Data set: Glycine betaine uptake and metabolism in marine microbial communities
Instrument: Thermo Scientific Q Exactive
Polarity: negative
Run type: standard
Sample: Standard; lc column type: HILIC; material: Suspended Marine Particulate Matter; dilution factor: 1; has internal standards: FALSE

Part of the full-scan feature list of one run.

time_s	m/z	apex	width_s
393	92.0242	4.4e5	5
393	148.0507	4.3e5	4
393	82.0287	4.1e5	4
393	111.0553	3.8e5	9
393	123.0554	3.3e5	15
393	150.0665	2.9e5	7
393	110.0349	2.8e5	14
393	163.0615	2.6e5	4
393	133.0510	2.4e5	16
393	138.0663	2.3e5	17
393	81.0446	2.3e5	34
393	72.9919	1.9e5	24
394	294.9037	1.2e5	8
394	111.0189	1.1e5	11
395	210.0592	1.5e5	20
395	129.0547	1.5e5	32
395	280.2646	1.5e5	11
396	87.0076	1.3e5	19
397	184.9374	9.9e4	11
398	129.0911	2.0e5	103
398	166.9568	1.6e5	11
398	115.0026	1.1e5	16
399	138.0188	1.1e5	7
400	85.0283	2.9e5	45
400	186.0779	1.4e5	6
400	214.0802	1.3e5	25
401	114.0186	1.6e5	22
402	188.9389	2.1e5	56
402	118.0400	2.0e5	19
403	99.0189	1.9e5	21
403	146.9651	1.2e5	11
405	60.8696	6.6e5	24
406	61.0063	2.0e5	19
410	118.9259	1.1e5	9
410	188.0924	9.4e4	7
411	130.0401	3.4e5	9
411	118.0400	2.4e5	7
411	134.0350	2.3e5	11
411	131.0354	2.2e5	8
411	157.0510	2.2e5	11
411	171.0668	1.9e5	7
411	107.0240	1.5e5	18
411	156.9423	1.2e5	6
412	281.2491	1.0e5	7
414	61.0103	1.7e5	25
414	143.0705	1.0e5	18
415	80.9156	9.7e4	6
416	227.2016	1.8e5	48
416	213.0730	1.6e5	25
416	138.0188	1.5e5	27
416	157.0863	1.1e5	7
417	166.9568	1.6e5	8
417	294.9036	9.3e4	7
417	100.0393	9.2e4	8
418	61.0274	2.2e5	8
419	60.9567	3.3e5	83
419	107.9331	1.1e5	14
421	239.1401	1.4e5	28
421	222.9147	9.5e4	11
424	125.8988	9.2e4	8
424	215.0740	1.5e5	93
427	60.9733	2.0e5	19
427	63.9995	1.9e5	34
427	102.0550	9.7e4	7
427	60.9665	5.7e5	15
427	162.9594	2.5e5	23
427	72.9919	1.7e5	26
427	146.9651	1.4e5	25
427	101.0233	1.2e5	19
427	118.9258	9.2e4	10
428	65.0134	5.6e5	5
428	82.0399	4.6e5	14
428	82.0287	4.2e5	14
428	148.0508	3.8e5	7
428	111.0553	2.8e5	11
428	105.0447	2.7e5	10
428	60.9779	2.6e5	6
428	249.9704	2.3e5	28
430	87.0076	1.3e5	10
431	61.0045	2.8e5	61
432	246.9300	2.0e5	33
432	96.0080	1.6e5	14
435	228.0257	2.0e5	56
435	146.9725	1.7e5	22
435	61.0100	1.4e5	16
436	131.0354	3.3e5	6
436	173.0823	1.5e5	7
437	65.0134	2.3e5	6
437	99.0188	1.2e5	11
440	240.8710	1.3e5	9
440	214.0807	1.2e5	12
441	126.9862	2.1e5	25
442	165.0186	4.4e5	43
442	115.0026	3.1e5	6
442	143.9148	1.9e5	39
442	134.8937	1.6e5	10
442	228.0696	1.4e5	7
442	102.0549	1.2e5	8
442	208.0615	9.2e4	5
442	125.9938	1.2e5	11
